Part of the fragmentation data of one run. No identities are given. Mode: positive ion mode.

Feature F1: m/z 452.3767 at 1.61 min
{"Mz": [95.0853, 149.1389, 175.1599, 223.1694, 279.2362, 287.2273, 287.2424, 291.2360, 293.2253, 305.2507, 371.3392, 389.3447, 399.3264, 417.3423, 434.3741, 435.3240, 435.3506, 452.3745],
 "int": [4, 3, 4, 4, 21, 4, 5, 3, 5, 3, 5, 100, 35, 57, 4, 4, 19, 35]}

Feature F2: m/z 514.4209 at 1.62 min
{"Mz": [89.0594, 133.0855, 134.0896, 177.1125, 178.1158, 179.1165, 284.1767, 327.2043, 328.2050, 329.2085, 414.7631, 443.3889, 443.4143, 461.4091, 479.4060, 497.4020, 497.4307, 514.4222],
 "int": [2, 4, 1, 2, 2, 1, 1, 5, 14, 17, 2, 3, 1, 5, 3, 11, 2, 100]}

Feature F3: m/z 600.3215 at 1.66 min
{"Mz": [89.0604, 104.1070, 133.0857, 177.1120, 221.1399, 265.1660, 309.1886, 327.2043, 371.2276, 415.2540, 437.2065, 459.2480, 518.3232, 540.3058, 583.4449, 598.5420, 600.3246],
 "int": [9, 4, 21, 13, 4, 3, 2, 3, 4, 100, 16, 20, 59, 7, 32, 3, 56]}

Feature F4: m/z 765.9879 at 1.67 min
{"Mz": [104.1081, 459.2455, 518.3220, 519.3230, 534.2886, 535.2839, 765.9885],
 "int": [3, 22, 100, 6, 2, 2, 35]}

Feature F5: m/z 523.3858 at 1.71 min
{"Mz": [86.0969, 104.1070, 105.1102, 124.9994, 184.0733, 185.0763, 340.2935, 446.2758, 505.3497, 521.6938],
 "int": [3, 19, 5, 5, 100, 29, 5, 3, 56, 4]}

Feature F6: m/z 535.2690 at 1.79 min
{"Mz": [59.0617, 119.0847, 120.0888, 133.0646, 255.1577, 263.1270, 264.1333, 435.1736, 476.2205, 476.2480, 476.2978, 499.3792, 517.2625, 517.3594, 517.3877, 518.2614, 518.3214, 518.3889],
 "int": [28, 21, 8, 6, 16, 7, 6, 7, 22, 9, 5, 10, 14, 8, 8, 100, 8, 10]}

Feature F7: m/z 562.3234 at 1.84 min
{"Mz": [104.1064, 281.1670, 282.1738, 283.1871, 319.2006, 320.2094, 445.2609, 477.2147, 502.2758, 503.2423, 503.2723, 509.4167, 527.3979, 527.4271, 544.3910, 545.2833, 545.4159, 562.3159],
 "int": [3, 2, 1, 1, 1, 1, 2, 1, 1, 14, 6, 2, 2, 1, 5, 1, 4, 100]}

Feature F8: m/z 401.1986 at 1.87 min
{"Mz": [88.1127, 235.0875, 281.1812, 301.1631, 319.1870, 319.2020, 341.0862, 341.1863, 343.2009, 352.3169, 359.1846, 365.3222, 366.3034, 384.2372, 401.1976],
 "int": [1, 1, 4, 1, 5, 5, 2, 17, 2, 1, 1, 1, 1, 2, 100]}

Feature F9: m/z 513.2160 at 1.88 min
{"Mz": [184.0717, 185.0760, 186.0775, 250.9818, 432.3845, 442.3807, 457.1520, 460.3877, 478.4021, 495.3554, 496.4047, 513.2123],
 "int": [6, 4, 4, 2, 3, 2, 100, 3, 5, 4, 6, 50]}

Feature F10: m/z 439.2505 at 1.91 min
{"Mz": [133.0638, 135.0790, 161.1309, 207.0998, 263.1293, 319.1945, 320.2036, 379.2181, 439.2484],
 "int": [2, 4, 2, 3, 4, 100, 5, 21, 54]}

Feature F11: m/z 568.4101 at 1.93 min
{"Mz": [184.0725, 492.3436, 510.3576, 568.4105],
 "int": [11, 7, 100, 16]}

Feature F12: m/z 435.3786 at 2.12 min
{"Mz": [59.0636, 147.1187, 183.0340, 229.0026, 244.9971, 246.0062, 261.0472, 281.1186, 301.1501, 322.0375, 323.0379, 337.1635, 347.2795, 379.1012, 399.3411, 400.3223, 417.3157, 417.3361],
 "int": [44, 11, 12, 23, 14, 16, 8, 17, 13, 23, 26, 14, 18, 100, 11, 10, 46, 10]}

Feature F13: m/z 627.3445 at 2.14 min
{"Mz": [59.0636, 97.0760, 139.1220, 219.1738, 301.1385, 392.1858, 556.4413, 567.2372, 567.2977, 567.3902, 592.4586, 610.2476, 610.4720, 627.3444],
 "int": [2, 27, 6, 1, 3, 1, 1, 2, 1, 4, 3, 8, 2, 100]}

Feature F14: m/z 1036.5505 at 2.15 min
{"Mz": [119.0861, 397.2014, 411.1821, 531.2766, 548.3010],
 "int": [3, 6, 3, 100, 49]}

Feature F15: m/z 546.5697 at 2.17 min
{"Mz": [59.0626, 146.9814, 285.2815, 341.3065, 487.2804, 529.2571, 529.3801, 544.6260],
 "int": [3, 21, 2, 37, 100, 3, 2, 2]}

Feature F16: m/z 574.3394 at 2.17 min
{"Mz": [88.1120, 149.0229, 184.0740, 205.0852, 279.1591, 296.1854, 453.1821, 454.1834, 487.2206, 487.2483, 514.3468, 533.1737, 538.4513, 539.4564, 556.4435, 557.2851, 557.3149, 574.3470],
 "int": [4, 42, 5, 34, 100, 6, 5, 4, 5, 4, 6, 4, 5, 3, 7, 8, 8, 43]}

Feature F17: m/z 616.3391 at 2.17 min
{"Mz": [86.0718, 337.2373, 338.2415, 498.1439, 557.1644, 581.3621, 614.4965, 616.3445],
 "int": [21, 6, 9, 15, 100, 5, 5, 92]}

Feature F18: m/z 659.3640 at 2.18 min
{"Mz": [87.0545, 128.1172, 129.1011, 301.2152, 460.2837, 539.1286, 553.2297, 558.4517, 598.3038, 599.2778, 599.3101, 599.3227, 599.3571, 599.4252, 599.4504, 618.1887, 623.3628, 657.3409],
 "int": [8, 4, 100, 4, 4, 5, 6, 8, 5, 4, 14, 4, 13, 7, 4, 24, 4, 4]}

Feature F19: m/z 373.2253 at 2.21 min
{"Mz": [59.0619, 119.0831, 235.1475, 246.2300, 263.2367, 264.2418, 295.1946, 302.2964, 313.2138, 332.2810, 338.2775, 355.1508, 355.2175, 355.2511, 355.2691, 356.1127, 356.2318],
 "int": [3, 2, 3, 5, 7, 2, 100, 8, 9, 8, 4, 8, 23, 3, 3, 9, 8]}

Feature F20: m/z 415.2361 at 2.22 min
{"Mz": [119.0857, 295.1958, 313.2064, 355.2173],
 "int": [5, 100, 4, 28]}

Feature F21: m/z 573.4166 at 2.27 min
{"Mz": [217.0538, 235.0623, 261.0435, 277.2086, 289.1471, 295.1948, 317.1890, 453.1861, 511.2234, 513.1167, 513.2224, 513.3338, 515.3870, 541.3890, 555.3399, 555.4385, 571.6074, 573.4193],
 "int": [1, 1, 3, 1, 1, 1, 3, 12, 1, 1, 2, 7, 1, 1, 1, 6, 1, 100]}

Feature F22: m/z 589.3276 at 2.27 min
{"Mz": [59.0621, 311.2574, 531.2736, 587.4623, 589.3301],
 "int": [12, 1, 1, 1, 100]}

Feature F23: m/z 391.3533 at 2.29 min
{"Mz": [59.0619, 71.0870, 113.1337, 149.0229, 167.0340, 261.1568, 279.1621, 331.1478, 391.3532],
 "int": [4, 3, 3, 100, 13, 3, 8, 2, 33]}

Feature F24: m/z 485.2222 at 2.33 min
{"Mz": [59.0631, 141.0663, 215.1451, 223.0506, 241.1996, 271.2042, 279.1201, 324.3205, 324.3343, 335.1777, 365.3334, 373.0979, 427.3662, 429.1603, 432.3673, 468.3716, 483.6930, 485.2216],
 "int": [2, 2, 3, 10, 2, 4, 7, 2, 5, 4, 2, 4, 3, 36, 2, 3, 2, 100]}

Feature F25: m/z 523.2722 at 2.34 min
{"Mz": [59.0618, 104.1090, 184.0755, 235.1364, 327.1993, 331.1446, 403.2104, 463.2280, 463.3130, 465.2503, 469.4013, 470.4310, 487.4212, 505.3521, 505.4315, 506.3618, 521.6312, 523.2733],
 "int": [13, 1, 2, 1, 3, 4, 6, 2, 2, 3, 3, 2, 6, 2, 15, 5, 1, 100]}

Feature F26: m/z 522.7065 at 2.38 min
{"Mz": [59.0631, 104.1041, 147.1194, 184.0736, 258.1109, 327.1945, 339.2844, 381.1857, 403.2154, 458.3973, 468.4039, 486.4139, 487.4052, 504.3374, 504.3658, 504.4019, 504.4263, 505.4004],
 "int": [18, 21, 8, 100, 19, 8, 17, 12, 71, 23, 54, 16, 17, 11, 21, 37, 11, 28]}

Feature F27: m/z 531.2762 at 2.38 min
{"Mz": [91.0546, 111.0419, 119.0849, 133.0641, 135.0786, 235.1489, 237.1664, 243.1031, 253.1610, 261.1133, 263.1260, 277.1123, 279.1226, 307.1186, 397.2011, 411.1796, 472.3104, 531.2751],
 "int": [1, 1, 36, 8, 1, 3, 1, 2, 1, 1, 5, 1, 2, 4, 9, 6, 8, 100]}

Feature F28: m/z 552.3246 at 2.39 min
{"Mz": [59.0636, 88.1137, 184.0726, 235.1490, 455.1339, 476.2247, 487.2756, 494.2449, 496.3250, 496.3516, 511.2057, 517.4026, 517.4678, 534.4212, 535.2944, 535.4327, 546.3487, 546.3591],
 "int": [26, 100, 37, 38, 43, 31, 69, 66, 38, 76, 63, 53, 64, 54, 50, 90, 40, 36]}

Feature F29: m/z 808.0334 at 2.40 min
{"Mz": [104.1079, 487.2771, 546.3544, 547.3518, 808.0362],
 "int": [2, 26, 100, 12, 38]}

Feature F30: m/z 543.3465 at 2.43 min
{"Mz": [104.1080, 260.9264, 328.2038, 329.2119, 330.2085, 341.3084, 423.2137, 447.2153, 459.2207, 483.1948, 490.4344, 503.2331, 506.2984, 506.3626, 513.8224, 526.4399, 541.6212, 543.3458],
 "int": [4, 1, 1, 3, 2, 2, 1, 2, 4, 3, 2, 1, 1, 10, 2, 3, 1, 100]}

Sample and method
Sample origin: Homo sapiens
Material: plasma
Clinical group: Pre-diabetic
Method: reversed-phase LC-MS QTOF positive mode
Neuropathy: no neuropathy
Title: Metabolomics Workbench ST000744 - GNPS - Metabolomics of intensive weight management clinic (IWMC) weight loss
Accession: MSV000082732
